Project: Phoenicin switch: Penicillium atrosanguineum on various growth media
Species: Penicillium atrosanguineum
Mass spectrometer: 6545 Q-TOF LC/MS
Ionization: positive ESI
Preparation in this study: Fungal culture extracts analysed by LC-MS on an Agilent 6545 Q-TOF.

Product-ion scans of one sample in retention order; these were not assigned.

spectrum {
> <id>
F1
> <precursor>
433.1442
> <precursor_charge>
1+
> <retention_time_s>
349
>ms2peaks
197.1070 999
433.1498 822
225.1018 519
371.1499 365
403.1513 221
147.0556 108
416.1473 91
270.0996 78
213.0999 66
387.1431 59
257.1070 57
198.1123 49
397.1307 42
241.0996 36
287.1022 35
404.1534 30
343.1548 23
213.0374 22
}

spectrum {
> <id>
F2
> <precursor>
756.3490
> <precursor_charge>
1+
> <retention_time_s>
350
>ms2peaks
756.3596 999
383.1601 238
728.3618 216
657.2899 176
365.1490 113
247.1426 78
346.2140 76
609.2867 67
510.2186 59
710.3544 56
558.2235 46
685.2852 39
482.2256 36
530.2271 28
150.0907 24
72.0821 17
637.2751 14
729.3615 14
}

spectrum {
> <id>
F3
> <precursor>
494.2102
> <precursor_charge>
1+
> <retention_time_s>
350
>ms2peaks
476.2055 999
196.0969 912
299.1270 675
243.1015 660
150.0908 579
448.2097 513
260.0921 230
227.1046 179
199.1126 177
396.1821 142
321.1494 130
234.1111 124
281.1197 109
250.1068 102
215.1060 99
271.1328 84
458.1962 83
392.1814 77
}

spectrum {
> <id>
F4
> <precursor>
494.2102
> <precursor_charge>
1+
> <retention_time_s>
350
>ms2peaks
243.1012 999
150.0903 577
299.1279 339
196.0962 312
215.1057 149
253.1225 140
175.0726 105
199.1124 94
430.2005 78
202.0989 72
222.0745 66
187.1120 62
448.2130 60
201.0926 57
159.1146 55
165.0537 48
227.1067 43
232.0942 38
}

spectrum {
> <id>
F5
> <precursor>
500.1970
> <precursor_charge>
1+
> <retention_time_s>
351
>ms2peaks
256.0948 999
456.2142 609
255.0901 45
359.0777 42
457.2125 34
342.1504 34
338.1347 34
267.0916 28
362.1372 22
331.0730 21
235.1120 19
398.1487 18
257.0941 16
456.9021 13
356.9666 13
256.9369 13
456.1636 12
335.1184 10
}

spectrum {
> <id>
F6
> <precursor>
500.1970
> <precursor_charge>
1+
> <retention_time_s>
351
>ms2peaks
256.0925 999
148.0378 227
292.1621 167
157.0988 157
71.0121 152
142.0719 144
248.9672 142
150.0526 129
161.0939 123
254.0643 116
107.0451 101
287.0967 86
315.0900 86
227.0681 83
227.1065 81
159.1146 67
259.0963 56
403.7350 52
}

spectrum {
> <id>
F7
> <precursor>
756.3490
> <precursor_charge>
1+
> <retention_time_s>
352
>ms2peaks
756.3602 999
383.1603 186
728.3647 181
657.2899 158
365.1493 135
510.2238 81
346.2122 65
558.2201 60
609.2925 55
247.1436 55
482.2283 31
685.2867 27
530.2290 26
729.3682 25
710.3541 24
308.1270 17
493.1945 13
738.3494 13
}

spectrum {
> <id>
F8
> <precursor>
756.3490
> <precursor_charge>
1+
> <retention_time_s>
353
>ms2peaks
365.1495 999
530.2281 485
247.1451 289
383.1590 278
219.1490 248
72.0801 231
464.2172 147
657.2918 110
558.2216 106
150.0909 105
482.2274 87
366.1525 58
308.1265 56
512.2175 54
467.1967 41
120.0784 39
338.1399 35
366.1287 33
}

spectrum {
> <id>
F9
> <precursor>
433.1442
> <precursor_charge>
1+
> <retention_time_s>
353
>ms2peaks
197.1073 999
225.1013 504
371.1499 432
433.1501 313
416.1469 114
213.1024 89
287.0999 71
270.1009 67
397.1303 41
147.0534 32
372.1499 27
415.1394 24
353.1410 24
257.1033 23
343.1542 22
403.1465 19
241.0997 18
199.0490 17
}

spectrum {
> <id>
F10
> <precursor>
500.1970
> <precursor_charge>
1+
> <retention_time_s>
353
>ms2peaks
256.0945 999
456.2133 719
500.2031 498
350.1311 42
457.2124 39
459.2008 36
159.1138 33
359.0803 29
255.0896 28
337.1277 28
201.1266 27
257.9965 26
149.0416 26
257.0977 26
200.1133 20
363.1442 19
254.1741 18
458.3217 18
}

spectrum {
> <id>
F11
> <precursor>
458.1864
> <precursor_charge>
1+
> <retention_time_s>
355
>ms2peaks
458.1932 999
256.0936 721
352.1116 359
206.9956 146
440.1704 144
298.1006 127
243.1116 89
377.1469 83
335.1145 70
214.0876 58
305.1327 53
213.1027 48
400.1470 41
223.1270 39
225.0879 36
431.2670 28
268.0964 27
255.9293 25
}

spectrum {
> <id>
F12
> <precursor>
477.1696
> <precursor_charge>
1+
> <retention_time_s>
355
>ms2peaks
477.1759 999
197.1075 247
415.1755 153
460.1739 149
225.1032 113
269.1271 57
459.1652 55
213.1001 48
191.0811 44
397.1637 43
200.0943 26
371.1478 26
287.1021 20
227.1155 20
261.0891 19
270.1025 19
415.1370 16
447.1794 14
}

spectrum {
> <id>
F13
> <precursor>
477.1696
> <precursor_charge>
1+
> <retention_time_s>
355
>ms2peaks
197.1075 999
213.1026 281
191.0807 206
270.0994 150
200.0937 121
225.1013 116
287.1026 115
241.0971 80
477.1753 56
261.0861 50
460.1736 49
226.1105 44
227.1158 44
397.1663 43
56.0494 39
156.0809 36
58.0647 35
271.1055 35
}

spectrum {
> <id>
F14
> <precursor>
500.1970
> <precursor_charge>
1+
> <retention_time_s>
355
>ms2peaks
256.0943 999
500.2022 986
456.2135 629
459.1953 82
331.0791 35
249.1629 33
214.0676 31
257.1030 29
350.1379 27
468.1851 27
274.1516 23
313.1786 22
72.0820 19
298.1042 17
393.1480 17
374.1327 16
335.1183 14
456.4586 13
}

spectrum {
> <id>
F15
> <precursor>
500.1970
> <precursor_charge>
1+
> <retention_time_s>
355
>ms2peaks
256.0932 999
148.0359 181
171.1153 168
274.1189 152
107.0845 151
257.0919 133
238.1037 129
138.1351 119
119.0875 112
225.1046 93
137.0597 87
331.1558 85
277.1584 82
359.0656 80
201.0229 74
327.1108 74
386.1370 73
93.0681 64
}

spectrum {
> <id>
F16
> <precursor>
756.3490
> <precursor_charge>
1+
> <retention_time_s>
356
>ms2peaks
756.3590 999
383.1586 270
728.3616 239
657.2915 236
365.1491 120
510.2241 81
482.2283 79
738.3459 73
609.2849 61
558.2217 61
710.3500 54
530.2235 52
247.1453 44
346.2080 44
639.2775 38
653.3266 31
464.2177 31
685.2891 30
}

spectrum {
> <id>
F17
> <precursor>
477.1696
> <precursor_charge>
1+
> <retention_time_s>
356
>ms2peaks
477.1754 999
197.1073 207
415.1753 140
225.1021 108
460.1731 97
269.1276 63
191.0803 59
459.1653 50
213.1028 44
397.1641 41
270.1031 33
200.0937 32
287.1023 27
330.1247 25
441.1510 23
371.1495 23
261.0872 20
415.1418 16
}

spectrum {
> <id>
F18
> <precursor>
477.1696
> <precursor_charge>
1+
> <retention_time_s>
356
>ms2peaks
197.1073 999
213.1021 255
191.0809 164
225.1018 135
200.0933 115
270.1000 104
241.0966 94
287.1027 79
261.0867 61
156.0809 48
271.1086 46
56.0493 44
227.1124 42
460.1742 42
173.0703 41
269.1281 38
226.1072 33
199.1181 30
}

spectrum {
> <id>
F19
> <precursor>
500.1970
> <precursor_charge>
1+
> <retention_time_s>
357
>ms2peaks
256.0941 999
500.2024 949
456.2134 499
255.0897 50
457.2150 38
223.1092 31
393.1540 27
459.1880 26
337.1281 22
394.1272 18
298.1082 18
230.0776 16
109.0643 15
213.0877 15
242.0728 14
201.1264 14
324.1781 14
239.1067 13
}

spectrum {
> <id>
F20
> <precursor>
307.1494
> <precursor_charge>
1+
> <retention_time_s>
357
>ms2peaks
289.1439 999
271.1325 142
175.0392 132
187.0393 47
189.0545 25
201.0531 23
191.0328 16
261.1491 14
290.1464 13
55.0546 13
}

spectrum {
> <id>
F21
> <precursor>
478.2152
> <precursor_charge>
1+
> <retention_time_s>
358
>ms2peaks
245.1169 999
227.1062 720
234.1119 596
478.2207 391
199.1117 371
460.2112 358
201.1272 196
442.2012 108
216.1008 58
210.1030 57
159.1171 57
217.1216 49
185.0949 45
171.1165 41
338.1384 40
137.0601 33
434.2320 24
416.2239 23
}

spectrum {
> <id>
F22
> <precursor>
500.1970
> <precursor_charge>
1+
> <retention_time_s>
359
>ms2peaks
256.0947 999
500.2036 570
456.2141 470
234.1125 399
394.1258 18
298.1032 17
349.1660 17
337.1254 17
457.2165 16
359.0829 14
257.0944 14
223.1091 11
331.0800 10
}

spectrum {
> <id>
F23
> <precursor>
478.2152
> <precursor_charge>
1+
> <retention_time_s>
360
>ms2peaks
245.1168 999
227.1057 641
234.1121 542
478.2209 383
199.1120 365
460.2107 308
201.1275 120
442.1995 95
210.1028 60
137.0581 47
93.0691 44
338.1397 41
185.0975 40
171.1155 40
147.0789 39
121.0646 37
434.2345 35
416.2217 35
}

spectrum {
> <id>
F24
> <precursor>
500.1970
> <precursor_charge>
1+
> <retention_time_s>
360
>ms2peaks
256.0941 999
456.2141 626
500.2029 594
234.1122 329
377.0874 44
359.0816 44
457.2190 43
350.1330 35
257.0964 30
223.1085 21
298.1041 20
372.1410 18
394.1277 16
128.0698 15
199.1125 14
315.0876 12
255.0839 11
216.1004 11
}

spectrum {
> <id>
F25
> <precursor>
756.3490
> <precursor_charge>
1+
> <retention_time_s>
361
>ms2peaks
756.3585 999
728.3649 274
383.1602 206
657.2903 181
738.3488 144
365.1479 143
510.2192 118
346.2091 117
247.1432 92
558.2244 80
384.1590 66
307.1497 60
710.3567 55
482.2262 53
685.2802 52
540.2126 45
609.2949 44
739.3297 36
}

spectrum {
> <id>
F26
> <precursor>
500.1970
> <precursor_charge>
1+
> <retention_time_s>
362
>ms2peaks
256.0943 999
500.2036 825
456.2128 500
234.1127 182
359.0777 72
350.1373 40
223.1068 27
257.0994 24
394.1274 24
377.0893 23
457.2209 20
255.0894 18
331.0798 17
313.0746 17
149.0461 16
235.1114 14
224.1191 13
256.1949 11
}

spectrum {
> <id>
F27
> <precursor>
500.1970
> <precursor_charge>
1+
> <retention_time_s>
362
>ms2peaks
256.0938 999
107.0490 249
234.1121 205
148.0385 129
84.9595 115
199.1091 104
139.0386 97
128.0705 96
322.1032 94
171.0797 80
359.0793 74
287.0950 74
119.0845 72
315.0891 69
149.0464 67
259.1017 59
130.0752 57
269.0764 52
}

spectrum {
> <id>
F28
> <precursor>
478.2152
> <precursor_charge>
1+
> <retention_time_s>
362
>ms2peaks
234.1122 999
245.1163 758
227.1066 507
199.1114 401
478.2213 315
460.2107 314
442.2028 203
201.1265 160
307.1524 106
338.1360 103
185.0941 83
159.1183 72
93.0693 60
416.2224 47
125.0610 44
434.2297 41
225.9805 32
232.0960 24
}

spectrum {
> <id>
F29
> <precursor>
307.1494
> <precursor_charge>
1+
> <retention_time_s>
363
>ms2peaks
289.1439 999
271.1327 118
175.0386 109
187.0390 39
189.0546 22
201.0539 16
261.1474 12
290.1469 12
191.0334 11
55.0538 10
}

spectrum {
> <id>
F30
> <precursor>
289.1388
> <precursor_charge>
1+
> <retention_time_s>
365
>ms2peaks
289.1425 999
175.0392 888
187.0388 486
189.0543 284
201.0537 278
55.0547 278
271.1323 225
215.0699 185
191.0331 173
163.0391 100
205.0483 99
173.0229 98
261.1459 81
150.0310 69
69.0686 63
131.0477 57
57.0683 54
177.0543 53
}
